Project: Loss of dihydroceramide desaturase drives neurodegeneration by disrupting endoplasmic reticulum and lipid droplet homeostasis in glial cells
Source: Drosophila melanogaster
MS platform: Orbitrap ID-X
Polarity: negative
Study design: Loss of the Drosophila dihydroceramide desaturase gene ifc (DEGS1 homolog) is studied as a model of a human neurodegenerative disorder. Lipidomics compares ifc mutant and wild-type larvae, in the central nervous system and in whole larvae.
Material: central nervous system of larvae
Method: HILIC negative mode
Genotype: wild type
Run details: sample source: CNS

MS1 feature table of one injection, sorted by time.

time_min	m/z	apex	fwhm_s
0.21	114.936	2.3e4	6
0.21	116.927	1.0e4	7
0.21	174.954	9.1e3	7
0.21	214.937	5.2e3	11
0.21	93.000	4.5e3	34
0.21	125.035	4.5e3	6
0.21	133.040	4.4e3	6
0.21	120.056	4.2e3	9
0.21	255.226	4.1e3	19
0.21	143.108	4.1e3	11
0.21	114.934	3.9e3	22
0.21	115.076	3.1e3	6
0.21	118.041	2.9e3	7
0.21	162.031	2.7e3	7
0.21	129.092	2.5e3	15
0.21	90.971	2.5e3	7
0.21	150.056	2.3e3	15
0.21	158.082	2.0e3	22
0.21	120.020	2.0e3	19
0.21	176.046	1.8e3	19
0.21	104.035	1.8e3	13
0.25	83.024	8.7e3	7
0.25	117.928	5.7e3	15
0.25	172.958	5.4e3	7
0.25	234.923	4.5e3	13
0.25	141.030	4.1e3	7
0.25	137.035	3.7e3	7
0.28	157.052	1.1e4	8
0.28	128.034	6.0e3	9
0.28	132.020	4.4e3	11
0.28	102.056	3.9e3	13
0.28	75.009	3.9e3	11
0.28	156.041	3.8e3	9
0.28	99.045	2.9e3	9
0.28	147.030	2.6e3	9
0.28	94.978	1.8e3	26
0.28	119.035	1.8e3	15
0.31	94.979	8.0e3	13
0.31	97.039	5.6e3	8
0.31	112.004	4.5e3	11
0.31	110.025	4.4e3	15
0.31	111.056	4.0e3	15
0.31	171.139	3.6e3	11
0.31	148.040	3.2e3	11
0.31	124.040	2.5e3	13
0.31	162.067	2.0e3	13
0.31	134.894	1.9e3	23
0.34	90.010	1.8e4	45
0.34	125.035	5.8e3	19
0.34	155.046	5.0e3	9
0.34	142.051	5.0e3	19
0.34	137.035	4.2e3	9
0.34	135.045	3.3e3	17
0.34	130.086	3.0e3	34
0.34	85.004	2.8e3	13
0.34	100.040	2.7e3	26
0.34	153.030	2.5e3	11
0.37	194.906	2.2e4	34
0.37	172.958	6.7e3	8
0.37	133.040	5.8e3	17
0.37	148.051	4.4e3	21
0.37	156.041	4.2e3	13
0.37	272.883	4.1e3	32
0.37	142.041	3.6e3	17
0.37	171.102	3.6e3	15
0.37	195.906	3.1e3	34
0.37	136.040	2.8e3	19
0.37	146.966	2.4e3	30
0.37	151.051	2.3e3	26
0.37	139.938	2.3e3	13
0.37	298.914	2.2e3	30
0.37	178.048	2.1e3	34
0.37	157.087	2.0e3	19
0.37	173.082	1.9e3	34
0.40	112.984	9.6e3	24
0.40	276.932	8.3e3	34
0.40	99.019	8.1e3	13
0.40	258.921	6.9e3	30
0.40	159.031	5.8e3	34
0.40	170.997	5.7e3	13
0.40	136.051	5.4e3	21
0.40	101.024	5.1e3	17
0.40	102.020	3.9e3	19
0.40	144.056	3.9e3	19
0.40	75.009	3.7e3	9
0.40	130.929	3.2e3	34
0.40	146.046	2.8e3	17
0.40	145.050	2.7e3	19
0.40	112.040	2.7e3	17
0.40	110.940	2.6e3	21
0.40	111.937	2.5e3	11
0.40	96.985	2.5e3	17
0.40	84.020	2.3e3	26
0.40	135.056	2.2e3	17
0.40	123.020	2.1e3	32
0.40	232.925	1.9e3	22
0.43	74.025	1.9e4	15
0.43	91.029	9.0e3	15
0.43	88.039	7.9e3	24
0.43	141.030	5.0e3	13
0.43	336.898	4.4e3	17
0.43	155.046	4.0e3	7
0.43	132.056	3.6e3	7
0.43	127.051	3.5e3	17
0.43	122.036	3.3e3	26
0.43	81.046	3.2e3	11
0.43	143.071	3.1e3	22
0.43	122.025	2.1e3	19
0.43	156.066	1.8e3	32
0.47	94.013	4.0e3	30
0.47	105.046	3.6e3	19
0.47	147.030	3.0e3	11
0.47	134.036	2.6e3	21
0.47	156.056	2.1e3	24
0.47	127.015	2.1e3	30
0.50	76.970	1.6e4	22
0.50	135.943	1.3e4	11
0.50	171.139	4.2e3	11
0.50	85.004	3.5e3	9
0.50	111.056	3.1e3	7
0.50	129.092	2.8e3	19
0.50	117.055	2.6e3	17
0.50	146.036	2.2e3	34
0.50	159.067	2.0e3	13
0.50	257.925	1.8e3	26
0.53	157.052	1.2e4	19
0.53	80.965	1.1e4	33
0.53	235.954	7.5e3	28
0.53	198.954	7.4e3	34
0.53	109.041	6.6e3	15
0.53	148.040	4.9e3	13
0.53	129.055	4.6e3	15
0.53	132.020	4.6e3	19
0.53	108.020	4.2e3	26
0.53	137.035	4.0e3	7
0.53	115.040	3.5e3	22
0.53	112.040	2.9e3	9
0.53	136.040	2.6e3	13
0.53	108.045	2.6e3	11
0.53	185.154	2.3e3	26
0.53	243.124	1.9e3	32
0.56	141.030	5.7e3	13
0.56	120.056	5.5e3	24
0.56	124.040	3.4e3	21
0.56	110.940	2.8e3	11
0.56	135.056	2.8e3	13
0.56	127.051	2.6e3	7
0.56	122.024	2.2e3	11
0.56	440.872	1.9e3	11
0.56	155.071	1.9e3	34
0.56	138.019	1.8e3	34
0.59	99.045	2.6e3	19
0.59	103.015	2.0e3	30
0.62	83.024	1.6e4	13
0.62	336.899	6.7e3	15
0.62	139.938	4.0e3	15
0.62	103.039	3.4e3	34
0.62	154.087	3.3e3	34
0.62	93.034	3.3e3	11
0.62	156.056	2.8e3	9
0.62	119.035	2.6e3	19
0.62	158.047	2.6e3	32
0.62	110.036	2.3e3	21
0.62	104.025	2.2e3	15
0.62	380.904	2.1e3	7
0.62	135.020	2.1e3	30
0.62	108.045	2.0e3	9
0.62	97.066	1.8e3	30
0.65	166.052	1.8e4	17
0.65	82.030	9.7e3	34
0.65	154.947	9.0e3	30
0.65	101.024	4.8e3	17
0.65	137.035	4.4e3	7
0.65	91.040	2.8e3	7
0.65	86.025	2.4e3	30
0.65	117.055	2.2e3	11
0.65	126.031	1.8e3	32
0.68	112.051	9.0e3	37
0.68	125.035	6.2e3	11
0.68	215.056	2.4e3	7
0.68	98.967	1.8e3	34
0.71	101.061	5.2e3	34
0.71	146.046	3.2e3	13
0.71	113.034	3.1e3	34
0.71	185.082	2.9e3	32
0.71	169.087	2.3e3	6
0.71	115.051	2.2e3	34
0.71	85.029	2.2e3	34
0.71	241.108	2.0e3	30
0.74	137.939	6.1e3	24
0.74	110.025	6.0e3	9
0.74	75.009	5.5e3	15
0.74	136.943	4.9e3	34
0.74	139.051	4.6e3	35
0.77	116.025	1.9e4	49
0.77	88.004	1.6e4	28
0.77	87.009	1.1e4	37
0.80	111.020	1.4e4	19
0.83	95.980	2.5e4	44
0.83	73.029	2.1e4	13
